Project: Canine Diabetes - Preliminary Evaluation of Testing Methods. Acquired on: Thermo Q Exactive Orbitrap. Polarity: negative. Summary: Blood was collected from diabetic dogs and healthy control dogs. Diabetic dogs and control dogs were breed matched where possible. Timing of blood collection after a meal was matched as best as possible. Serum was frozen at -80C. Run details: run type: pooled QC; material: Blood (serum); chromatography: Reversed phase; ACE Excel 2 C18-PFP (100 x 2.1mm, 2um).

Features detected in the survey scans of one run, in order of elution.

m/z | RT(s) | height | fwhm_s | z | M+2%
108.032 | 3 | 7.7e5 | 1 | - | -
135.043 | 3 | 6.4e5 | 1 | - | -
120.032 | 3 | 4.5e5 | 1 | - | -
121.016 | 3 | 3.2e5 | 1 | - | -
108.020 | 3 | 2.8e5 | 1 | - | -
151.027 | 3 | 2.7e5 | 1 | - | -
126.031 | 3 | 2.2e5 | 1 | - | -
158.047 | 3 | 1.7e5 | 1 | - | -
128.010 | 3 | 1.6e5 | 1 | - | -
103.017 | 3 | 1.3e5 | 1 | - | -
124.015 | 3 | 1.2e5 | 1 | - | -
107.036 | 3 | 7.6e5 | 1 | - | -
93.020 | 3 | 7.6e5 | 1 | - | -
119.036 | 3 | 5.0e5 | 1 | - | -
145.052 | 3 | 4.0e5 | 1 | - | -
165.041 | 3 | 3.1e5 | 1 | - | -
157.052 | 3 | 2.2e5 | 1 | - | -
203.938 | 3 | 2.1e5 | 1 | - | -
134.047 | 3 | 1.8e5 | 1 | - | -
162.982 | 3 | 1.3e5 | 1 | - | -
179.057 | 3 | 1.1e5 | 1 | - | -
159.068 | 3 | 9.9e4 | 1 | - | -
163.898 | 4 | 6.9e5 | 1 | - | -
802.561 | 4 | 6.2e5 | 1 | 1 | 23
134.895 | 4 | 6.0e5 | 1 | - | -
123.902 | 4 | 5.6e5 | 1 | - | -
109.041 | 4 | 5.4e5 | 2 | - | -
854.592 | 4 | 5.2e5 | 1 | 1 | 23
174.887 | 4 | 5.0e5 | 1 | - | -
125.900 | 4 | 3.9e5 | 1 | - | -
830.591 | 4 | 3.9e5 | 1 | 1 | -
82.954 | 4 | 3.4e5 | 1 | - | -
110.036 | 4 | 3.1e5 | 2 | - | -
828.576 | 4 | 3.0e5 | 1 | 1 | -
149.995 | 4 | 2.3e5 | 1 | - | -
852.576 | 4 | 2.1e5 | 1 | 1 | -
163.063 | 4 | 2.1e5 | 1 | - | -
148.052 | 4 | 2.1e5 | 1 | - | -
136.893 | 4 | 1.6e5 | 1 | - | -
824.545 | 4 | 1.4e5 | 1 | - | -
194.974 | 4 | 1.3e5 | 1 | - | -
850.561 | 4 | 1.3e5 | 1 | - | -
826.559 | 4 | 1.1e5 | 1 | - | -
84.951 | 4 | 1.0e5 | 1 | - | -
171.068 | 4 | 9.8e4 | 1 | - | -
115.921 | 4 | 6.5e5 | 1 | - | -
114.934 | 4 | 6.1e5 | 1 | - | -
146.923 | 4 | 5.4e5 | 1 | - | -
316.948 | 4 | 4.3e5 | 1 | - | -
118.927 | 4 | 3.4e5 | 1 | - | -
101.934 | 4 | 3.1e5 | 1 | - | -
145.924 | 4 | 2.9e5 | 1 | - | -
99.926 | 4 | 2.7e5 | 1 | - | -
135.971 | 4 | 2.6e5 | 1 | - | -
109.986 | 4 | 2.4e5 | 1 | - | -
194.924 | 4 | 2.3e5 | 1 | - | -
148.919 | 4 | 2.0e5 | 1 | - | -
216.854 | 4 | 1.9e5 | 1 | - | -
129.976 | 4 | 1.8e5 | 1 | - | -
260.916 | 4 | 1.8e5 | 1 | - | -
384.935 | 4 | 1.6e5 | 1 | - | -
328.904 | 4 | 1.4e5 | 1 | - | -
252.904 | 4 | 1.4e5 | 1 | - | -
114.990 | 4 | 1.2e5 | 1 | - | -
258.916 | 4 | 7.5e5 | 1 | - | -
242.943 | 4 | 6.7e5 | 1 | - | -
326.903 | 4 | 4.6e5 | 1 | - | -
136.863 | 4 | 3.7e5 | 1 | - | -
178.978 | 4 | 3.6e5 | 1 | - | -
102.949 | 4 | 3.1e5 | 1 | - | -
394.891 | 4 | 3.1e5 | 1 | - | -
188.933 | 4 | 2.8e5 | 1 | - | -
240.911 | 4 | 2.5e5 | 1 | - | -
310.931 | 4 | 2.3e5 | 1 | - | -
308.864 | 4 | 2.1e5 | 1 | - | -
189.931 | 4 | 2.1e5 | 1 | - | -
121.030 | 4 | 1.9e5 | 1 | - | -
177.900 | 4 | 1.7e5 | 1 | - | -
128.960 | 4 | 1.6e5 | 1 | - | -
143.924 | 4 | 1.6e5 | 1 | - | -
140.986 | 4 | 1.5e5 | 2 | - | -
320.887 | 4 | 1.4e5 | 1 | - | -
378.918 | 4 | 1.3e5 | 1 | - | -
113.981 | 4 | 1.2e5 | 1 | - | -
133.910 | 4 | 1.1e5 | 1 | - | -
154.974 | 4 | 1.1e5 | 1 | 1 | -
137.024 | 4 | 1.1e5 | 1 | - | -
150.983 | 4 | 1.1e5 | 2 | - | -
255.916 | 4 | 1.0e5 | 1 | - | -
122.036 | 4 | 5.6e5 | 1 | - | -
143.939 | 4 | 5.3e5 | 1 | - | -
92.025 | 4 | 3.8e5 | 2 | - | -
125.036 | 4 | 3.6e5 | 1 | - | -
107.025 | 4 | 3.4e5 | 1 | - | -
136.052 | 4 | 3.4e5 | 2 | - | -
152.979 | 4 | 3.0e5 | 5 | - | -
231.932 | 4 | 2.9e5 | 2 | 1 | -
111.020 | 4 | 2.8e5 | 1 | - | -
108.020 | 4 | 2.8e5 | 1 | - | -
134.036 | 4 | 2.6e5 | 2 | - | -
140.047 | 4 | 2.4e5 | 1 | - | -
164.957 | 4 | 2.2e5 | 1 | - | -
152.047 | 4 | 2.2e5 | 1 | - | -
198.936 | 4 | 2.0e5 | 32 | - | -
123.020 | 4 | 1.8e5 | 1 | - | -
95.025 | 4 | 1.8e5 | 1 | - | -
164.047 | 4 | 1.7e5 | 1 | - | -
127.051 | 4 | 1.5e5 | 1 | - | -
90.009 | 4 | 1.5e5 | 1 | - | -
137.036 | 4 | 1.5e5 | 1 | - | -
121.041 | 4 | 1.4e5 | 1 | - | -
150.031 | 4 | 1.3e5 | 1 | - | -
97.040 | 4 | 1.3e5 | 1 | - | -
184.929 | 4 | 1.1e5 | 2 | - | -
130.015 | 4 | 5.0e5 | 4 | - | -
103.003 | 4 | 3.4e5 | 8 | - | -
84.009 | 4 | 3.2e5 | 1 | - | -
112.004 | 4 | 1.9e5 | 4 | - | -
124.028 | 4 | 1.9e5 | 1 | - | -
114.020 | 4 | 1.7e5 | 20 | - | -
98.025 | 4 | 1.7e5 | 1 | - | -
75.008 | 4 | 1.4e5 | 32 | - | -
155.991 | 4 | 1.1e5 | 1 | - | -
157.025 | 4 | 1.1e5 | 2 | - | -
102.020 | 4 | 1.1e5 | 5 | - | -
232.903 | 5 | 4.0e5 | 30 | 1 | 10
188.913 | 5 | 3.7e5 | 31 | - | -
148.025 | 5 | 1.3e5 | 19 | - | -
199.981 | 5 | 1.0e5 | 2 | - | -
322.898 | 5 | 2.3e5 | 30 | - | -
185.913 | 5 | 1.4e5 | 2 | - | -
178.884 | 6 | 1.7e5 | 24 | - | -
160.842 | 6 | 6.7e5 | 13 | 1 | -
164.836 | 7 | 2.0e5 | 12 | - | -
80.974 | 7 | 1.9e5 | 18 | - | -
197.808 | 7 | 1.8e5 | 8 | - | -
195.811 | 7 | 1.5e5 | 8 | - | -
146.947 | 7 | 1.9e5 | 29 | - | -
199.805 | 7 | 1.0e5 | 5 | - | -
72.993 | 8 | 4.9e5 | 30 | - | -
92.025 | 8 | 4.8e5 | 7 | - | -
132.030 | 8 | 2.3e5 | 15 | - | -
92.007 | 9 | 1.2e5 | 7 | - | -
138.031 | 9 | 1.4e5 | 11 | 1 | -
89.010 | 11 | 1.4e5 | 3 | - | -
92.007 | 13 | 1.4e5 | 4 | - | -
92.007 | 18 | 1.5e5 | 8 | - | -
112.999 | 18 | 2.6e5 | 32 | - | -
103.015 | 20 | 1.8e5 | 34 | - | -
87.008 | 20 | 2.6e5 | 33 | - | -
92.025 | 22 | 1.3e5 | 13 | - | -
89.010 | 23 | 1.7e5 | 10 | - | -
92.007 | 23 | 1.4e5 | 1 | - | -
201.969 | 23 | 1.3e5 | 30 | - | -
89.024 | 24 | 1.0e5 | 30 | - | -
202.941 | 26 | 2.1e5 | 28 | 1 | -
88.965 | 26 | 1.8e5 | 13 | - | -
89.010 | 26 | 1.7e5 | 7 | - | -
84.990 | 27 | 1.7e5 | 30 | - | -
134.994 | 27 | 1.6e5 | 30 | - | -
228.960 | 27 | 2.7e5 | 30 | - | -
92.007 | 28 | 1.6e5 | 11 | - | -
156.975 | 31 | 7.2e5 | 30 | - | -
100.988 | 31 | 1.1e5 | 3 | - | -
118.999 | 31 | 5.7e5 | 31 | - | -
96.960 | 31 | 1.4e5 | 25 | - | -
133.014 | 32 | 1.2e5 | 28 | - | -
96.969 | 32 | 4.4e5 | 32 | - | -
186.965 | 32 | 1.6e5 | 29 | - | -
312.943 | 32 | 2.6e5 | 29 | - | -
89.010 | 32 | 1.5e5 | 2 | - | -
232.974 | 32 | 1.0e5 | 29 | - | -
298.917 | 34 | 2.4e5 | 26 | - | -
178.983 | 34 | 2.1e5 | 28 | - | -
418.903 | 34 | 2.0e5 | 29 | - | -
255.822 | 34 | 1.2e5 | 2 | - | -
207.837 | 34 | 1.3e5 | 1 | - | -
257.819 | 34 | 1.1e5 | 2 | - | -
89.075 | 34 | 1.1e5 | 2 | - | -
164.836 | 34 | 3.6e5 | 2 | - | -
205.840 | 34 | 1.2e5 | 2 | - | -
170.833 | 34 | 1.2e5 | 1 | - | -
320.886 | 35 | 1.0e5 | 3 | - | -
172.868 | 35 | 2.9e5 | 3 | - | -
170.871 | 35 | 5.2e5 | 3 | - | -
126.881 | 35 | 2.8e5 | 3 | - | -
128.878 | 35 | 1.7e5 | 3 | - | -
208.917 | 35 | 1.3e5 | 4 | - | -
166.924 | 36 | 2.0e5 | 4 | - | -
318.943 | 36 | 1.4e5 | 3 | - | -
176.960 | 36 | 1.2e5 | 4 | - | -
219.949 | 36 | 1.0e5 | 3 | - | -
164.927 | 36 | 6.1e5 | 4 | - | -
270.943 | 36 | 5.5e5 | 3 | - | -
246.958 | 36 | 4.7e5 | 3 | - | -
330.910 | 36 | 4.2e5 | 2 | 1 | 17
175.959 | 36 | 3.4e5 | 3 | - | -
216.930 | 36 | 3.3e5 | 4 | 1 | -
524.864 | 36 | 1.7e5 | 3 | - | -
284.905 | 36 | 1.2e5 | 2 | 2 | -
